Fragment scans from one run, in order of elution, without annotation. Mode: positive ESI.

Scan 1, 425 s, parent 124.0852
(124.087, 100);(124.036, 19);(123.093, 8)

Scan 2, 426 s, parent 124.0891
(124.086, 100);(83.060, 3)

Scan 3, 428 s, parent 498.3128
(441.252, 35);(370.134, 23);(353.266, 28);(353.215, 16);(266.971, 21);(258.026, 18);(194.107, 21);(169.031, 35);(168.040, 100);(167.040, 17)
(164.924, 27);(151.010, 40);(133.090, 16);(126.065, 21)

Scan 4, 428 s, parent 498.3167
(372.237, 18);(354.271, 20);(353.264, 14);(350.986, 12);(283.181, 30);(283.067, 9);(266.099, 9);(233.030, 17);(189.107, 19);(169.032, 20)
(168.040, 100);(151.012, 18);(125.131, 15);(80.946, 14)

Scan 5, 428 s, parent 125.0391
(125.085, 32);(125.067, 18);(125.029, 5);(124.085, 100);(124.044, 7)

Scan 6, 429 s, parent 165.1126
(165.111, 100);(163.110, 22);(148.086, 20);(107.058, 15)

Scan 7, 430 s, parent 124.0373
(124.087, 100);(124.036, 12);(123.965, 3);(123.086, 4);(123.074, 6)

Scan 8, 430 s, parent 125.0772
(125.077, 100);(116.971, 14);(115.958, 5)

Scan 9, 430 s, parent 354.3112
(349.312, 20);(344.692, 5);(332.305, 19);(331.303, 100);(313.293, 22);(295.275, 6);(210.150, 5);(165.091, 5);(131.089, 14);(129.074, 6)
(115.025, 6);(111.124, 5);(100.066, 5);(80.950, 5)

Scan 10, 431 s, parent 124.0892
(124.088, 100);(106.076, 4)

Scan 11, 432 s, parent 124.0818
(124.289, 3);(124.088, 100);(124.035, 33);(123.069, 5)

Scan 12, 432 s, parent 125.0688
(125.077, 38);(125.034, 12);(124.297, 2);(124.262, 1);(124.088, 100)

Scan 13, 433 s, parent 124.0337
(124.087, 100);(124.037, 28);(123.090, 3)

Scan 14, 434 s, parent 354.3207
(354.317, 91);(350.314, 6);(349.309, 13);(333.309, 9);(332.308, 13);(331.302, 100);(315.287, 5);(314.293, 9);(313.294, 11);(310.166, 6)
(295.282, 5);(216.922, 6);(190.098, 5);(99.067, 6)

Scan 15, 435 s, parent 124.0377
(124.039, 100);(107.061, 29)

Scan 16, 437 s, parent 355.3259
(355.323, 24);(353.271, 10);(349.309, 11);(332.308, 9);(331.302, 100);(314.297, 8);(313.288, 9);(145.102, 4);(143.085, 5);(121.065, 4)
(117.075, 10);(113.032, 5);(97.102, 7);(95.016, 6)

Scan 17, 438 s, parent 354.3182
(354.322, 100);(349.310, 25);(337.207, 7);(333.310, 8);(332.303, 35);(331.302, 99);(314.290, 8);(313.291, 18);(295.287, 18);(245.236, 9)
(145.103, 14);(135.083, 7);(117.076, 14);(85.047, 9)

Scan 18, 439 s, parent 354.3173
(354.315, 92);(349.308, 8);(333.302, 13);(332.306, 37);(331.299, 100);(314.291, 10);(313.296, 18);(251.125, 7);(211.044, 7);(205.156, 7)
(169.033, 7);(117.072, 17);(99.063, 15);(95.016, 9)

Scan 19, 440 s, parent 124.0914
(124.087, 100);(124.038, 21);(123.088, 2)

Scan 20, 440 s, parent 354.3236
(354.320, 100);(333.297, 10);(332.299, 31);(331.304, 93);(315.316, 7);(314.289, 10);(313.292, 13);(280.044, 6);(181.130, 7);(147.083, 13)
(107.052, 7);(99.062, 10);(95.014, 8);(93.041, 7)

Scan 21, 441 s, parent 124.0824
(124.114, 3);(124.087, 100);(124.036, 13);(123.090, 5)

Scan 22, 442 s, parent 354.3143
(354.319, 94);(349.310, 13);(333.296, 9);(332.308, 38);(331.303, 100);(314.289, 11);(313.297, 25);(279.152, 7);(201.170, 8);(131.091, 11)
(113.077, 7);(102.039, 8);(99.024, 8);(95.014, 12)

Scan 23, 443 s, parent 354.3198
(354.315, 100);(332.303, 18);(331.301, 76);(325.338, 7);(316.200, 5);(313.288, 12);(167.116, 5);(148.085, 6);(143.088, 6);(117.072, 9)
(111.064, 7);(101.040, 6);(87.064, 5);(79.020, 5)

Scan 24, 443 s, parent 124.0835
(124.087, 100);(96.075, 3)

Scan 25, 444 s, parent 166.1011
(148.076, 37);(125.019, 7);(124.090, 100)

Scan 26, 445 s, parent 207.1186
(188.163, 27);(167.103, 34);(165.113, 100);(148.083, 30)

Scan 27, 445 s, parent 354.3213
(354.317, 100);(350.312, 6);(349.314, 11);(332.307, 34);(331.302, 76);(313.288, 8);(147.081, 7);(132.088, 6);(117.075, 12);(113.078, 9)
(111.117, 10);(110.066, 6);(99.063, 7);(97.043, 7)

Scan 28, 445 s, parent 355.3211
(355.321, 29);(353.277, 9);(349.325, 11);(333.303, 12);(332.305, 22);(331.299, 100);(314.288, 5);(313.291, 24);(295.276, 5);(285.262, 5)
(181.131, 4);(131.094, 4);(96.012, 4);(95.016, 9)

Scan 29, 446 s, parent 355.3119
(353.292, 6);(353.265, 12);(349.319, 8);(332.311, 26);(331.301, 100);(314.302, 7);(313.288, 21);(230.137, 6);(167.125, 5);(147.082, 8)
(145.111, 5);(131.086, 9);(117.072, 16);(101.043, 6)

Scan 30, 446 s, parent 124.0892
(124.088, 100);(124.035, 18);(123.461, 3);(123.082, 5)

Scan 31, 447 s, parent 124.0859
(124.087, 100);(116.967, 2)

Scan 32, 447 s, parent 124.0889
(124.087, 100);(107.066, 2)

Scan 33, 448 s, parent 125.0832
(125.081, 100);(115.961, 11)

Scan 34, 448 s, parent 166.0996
(166.097, 100);(148.058, 3);(124.093, 6);(122.986, 5);(84.962, 4)

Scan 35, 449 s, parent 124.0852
(124.088, 100);(107.062, 5)

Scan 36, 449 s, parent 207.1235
(207.122, 100);(178.094, 9);(166.124, 4);(166.093, 5);(165.116, 22);(165.081, 8);(161.105, 7);(148.087, 8);(124.085, 15);(82.943, 8)

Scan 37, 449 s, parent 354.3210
(354.319, 91);(352.159, 7);(349.315, 20);(333.307, 10);(332.300, 24);(331.301, 100);(314.297, 6);(313.291, 13);(296.287, 5);(147.084, 11)
(131.088, 5)

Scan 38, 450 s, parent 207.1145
(166.095, 69);(165.113, 100);(150.072, 30);(149.065, 11)

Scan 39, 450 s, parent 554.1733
(373.088, 30);(372.101, 27);(371.099, 100);(355.076, 37);(299.060, 30);(297.078, 18);(285.018, 32);(281.050, 29);(267.000, 36);(225.041, 23)
(224.971, 16);(224.064, 16);(223.063, 82);(207.028, 29)

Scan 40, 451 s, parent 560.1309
(560.128, 100);(557.274, 20);(459.061, 9);(421.904, 13);(375.095, 16);(374.095, 8);(373.084, 9);(364.025, 13);(359.051, 9);(358.063, 10)
(269.000, 9);(239.123, 9);(227.017, 15);(211.044, 11)

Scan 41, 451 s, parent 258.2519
(258.249, 100);(240.109, 85);(239.237, 84);(198.858, 27);(137.135, 73);(132.105, 74);(117.092, 60);(109.098, 81);(104.075, 67);(103.073, 78)
(102.062, 55);(97.103, 82)

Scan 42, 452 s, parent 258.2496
(258.252, 100);(213.186, 23);(200.007, 23);(187.167, 27);(173.156, 55);(157.123, 26);(135.110, 16);(111.116, 23);(103.074, 31);(89.062, 33)
(87.104, 30)

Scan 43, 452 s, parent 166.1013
(166.098, 100);(151.008, 6);(124.087, 27)

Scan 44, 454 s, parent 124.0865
(124.086, 100);(107.061, 3)

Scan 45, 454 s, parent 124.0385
(124.035, 100);(107.059, 9)

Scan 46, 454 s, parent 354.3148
(354.316, 79);(349.313, 8);(332.306, 17);(331.301, 100);(314.288, 5);(313.291, 22);(147.085, 9);(97.049, 4);(93.041, 5)

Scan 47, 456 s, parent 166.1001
(166.097, 100);(150.061, 5);(124.085, 16);(123.086, 7);(120.079, 7);(107.057, 6)

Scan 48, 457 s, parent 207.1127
(166.104, 47);(165.113, 100);(165.075, 23);(148.086, 16);(147.060, 18)

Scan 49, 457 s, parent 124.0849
(124.136, 1);(124.087, 100);(124.037, 21);(123.095, 4)

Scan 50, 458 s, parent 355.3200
(355.320, 20);(349.308, 4);(334.300, 4);(333.309, 8);(332.302, 20);(331.301, 100);(321.203, 4);(315.303, 4);(313.292, 38);(147.081, 5)
(131.084, 6);(101.040, 5);(99.058, 5)

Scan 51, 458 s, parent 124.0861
(124.087, 100);(124.037, 13);(123.095, 2)

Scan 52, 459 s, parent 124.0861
(124.086, 100);(107.065, 2)

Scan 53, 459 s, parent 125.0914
(125.129, 1);(125.086, 19);(125.032, 6);(124.087, 100);(124.034, 5)

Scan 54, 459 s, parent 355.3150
(355.318, 29);(349.310, 9);(333.305, 6);(332.303, 33);(331.300, 100);(314.295, 6);(313.289, 15);(251.274, 6);(245.238, 5);(132.086, 5)
(117.073, 7);(93.039, 4)

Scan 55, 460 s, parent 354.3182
(354.317, 100);(332.305, 33);(331.304, 99);(313.295, 32);(253.240, 6);(207.204, 6);(195.057, 5);(147.084, 7);(131.089, 10);(117.068, 12)
(111.114, 6);(99.114, 5);(99.063, 15);(95.015, 6)

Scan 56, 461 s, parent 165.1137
(147.096, 37);(124.089, 100)

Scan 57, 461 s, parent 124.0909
(124.114, 3);(124.086, 100);(124.038, 12);(123.089, 4)

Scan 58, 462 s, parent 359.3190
(342.308, 17);(341.303, 100);(302.136, 8);(285.281, 31);(268.275, 27);(267.269, 75);(254.174, 9);(249.260, 12);(211.141, 13);(151.158, 14)
(137.130, 13);(95.082, 8);(81.072, 12);(75.044, 11)

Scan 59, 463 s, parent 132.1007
(132.102, 100);(103.240, 4);(86.204, 5);(86.096, 39)

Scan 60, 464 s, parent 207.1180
(173.093, 42);(166.107, 73);(166.092, 50);(165.118, 79);(165.103, 100);(165.076, 38);(150.063, 71);(148.081, 55);(148.058, 67);(83.061, 68)

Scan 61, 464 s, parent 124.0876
(124.087, 100);(106.073, 2)

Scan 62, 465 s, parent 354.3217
(349.307, 11);(332.306, 38);(331.303, 100);(314.295, 7);(313.285, 13);(147.078, 10);(135.082, 9);(131.088, 8);(117.072, 4);(113.079, 5)
(111.112, 8);(95.012, 8)

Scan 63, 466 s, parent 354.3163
(354.318, 85);(349.318, 5);(333.310, 9);(332.301, 17);(331.304, 100);(314.287, 8);(313.297, 12);(131.089, 11);(117.075, 7);(99.062, 11)
(97.103, 6);(95.085, 4)

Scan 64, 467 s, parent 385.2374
(385.240, 100);(383.331, 6);(383.167, 9);(325.163, 11);(168.032, 7);(133.986, 15)

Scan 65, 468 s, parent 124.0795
(124.087, 100);(124.036, 12);(123.092, 3)

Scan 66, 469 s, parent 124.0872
(124.087, 100);(114.972, 1)

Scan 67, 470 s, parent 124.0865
(124.086, 100);(124.038, 15);(123.092, 9)

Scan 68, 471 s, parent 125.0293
(84.043, 100)

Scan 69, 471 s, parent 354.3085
(352.173, 5);(349.319, 16);(333.307, 7);(332.317, 18);(331.304, 100);(314.303, 9);(313.298, 14);(198.173, 5);(147.094, 6);(131.091, 13)
(125.127, 5);(99.063, 6);(97.044, 4);(95.021, 6)

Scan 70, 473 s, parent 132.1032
(132.101, 100);(118.518, 17);(86.099, 39)

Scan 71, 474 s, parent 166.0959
(166.097, 100);(125.073, 10);(124.089, 18);(108.071, 4);(107.047, 5);(84.045, 6)

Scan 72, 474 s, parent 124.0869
(124.086, 100);(116.974, 2)

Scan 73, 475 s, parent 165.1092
(165.111, 100);(148.083, 19);(124.087, 51);(120.075, 4)

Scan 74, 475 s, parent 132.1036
(132.101, 100);(86.096, 49)

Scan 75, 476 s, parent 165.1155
(148.082, 21);(125.067, 23);(124.090, 100);(124.065, 16);(120.083, 30);(80.947, 22)

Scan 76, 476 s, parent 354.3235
(354.320, 76);(349.312, 12);(333.295, 5);(332.306, 33);(331.303, 100);(313.294, 17);(196.055, 4);(131.089, 15);(107.051, 8)

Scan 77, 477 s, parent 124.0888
(124.087, 100);(124.035, 13);(123.997, 1);(123.968, 1);(123.089, 1)

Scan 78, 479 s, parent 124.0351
(124.087, 100);(124.035, 14);(123.961, 1);(123.092, 5);(123.057, 1)

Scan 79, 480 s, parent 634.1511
(634.145, 100);(632.396, 11);(605.261, 15);(448.102, 15);(387.235, 12);(374.096, 27);(373.109, 21);(358.063, 11);(305.169, 12);(301.797, 15)
(300.063, 11);(299.073, 12);(289.003, 13);(169.031, 11)

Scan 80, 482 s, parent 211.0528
(195.030, 18);(194.017, 50);(168.075, 100);(165.017, 29);(152.014, 24)

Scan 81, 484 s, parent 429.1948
(427.389, 56);(427.191, 36);(426.907, 46);(386.238, 61);(325.324, 58);(324.347, 100);(317.103, 65);(268.268, 58);(266.007, 65);(225.195, 25)
(169.031, 76);(168.035, 54);(165.093, 68);(141.132, 42)

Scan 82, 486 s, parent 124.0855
(124.086, 100);(107.059, 2);(106.027, 1);(84.044, 1)

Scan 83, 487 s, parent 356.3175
(356.318, 18);(354.321, 51);(336.306, 7);(333.303, 18);(332.307, 25);(331.302, 100);(319.271, 9);(313.300, 17);(311.167, 7);(147.083, 11)
(117.072, 11);(114.082, 8);(99.062, 11);(97.043, 7)

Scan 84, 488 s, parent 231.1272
(231.128, 100);(190.065, 10);(189.117, 16)

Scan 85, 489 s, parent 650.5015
(650.499, 100);(549.738, 11);(543.978, 11);(515.202, 10);(463.363, 14);(462.359, 14);(385.199, 10);(381.254, 7);(333.234, 12);(293.232, 13)
(291.220, 20);(219.086, 12);(195.100, 8);(117.095, 7)

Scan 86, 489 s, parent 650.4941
(650.493, 100);(635.036, 8);(609.030, 8);(503.006, 8);(477.991, 10);(462.358, 23);(381.266, 8);(353.254, 14);(343.187, 11);(294.227, 10)
(213.124, 11);(175.137, 20);(117.095, 9);(105.008, 13)

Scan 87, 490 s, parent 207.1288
(189.092, 18);(167.056, 7);(166.114, 27);(166.084, 18);(165.112, 100);(165.081, 21);(125.071, 24)

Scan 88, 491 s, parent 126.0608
(126.066, 100);(126.028, 8);(125.087, 76);(125.034, 7)

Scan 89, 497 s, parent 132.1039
(132.100, 100);(86.095, 3)

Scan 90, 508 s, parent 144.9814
(144.982, 34);(131.960, 13);(121.966, 100);(104.046, 17);(103.955, 7);(103.048, 20);(102.075, 10);(85.044, 10)

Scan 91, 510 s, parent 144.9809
(144.982, 100);(131.959, 7);(121.965, 43);(104.045, 50);(103.959, 11);(103.042, 9);(86.061, 9);(85.043, 9)

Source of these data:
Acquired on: maXis
Run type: blank
Project: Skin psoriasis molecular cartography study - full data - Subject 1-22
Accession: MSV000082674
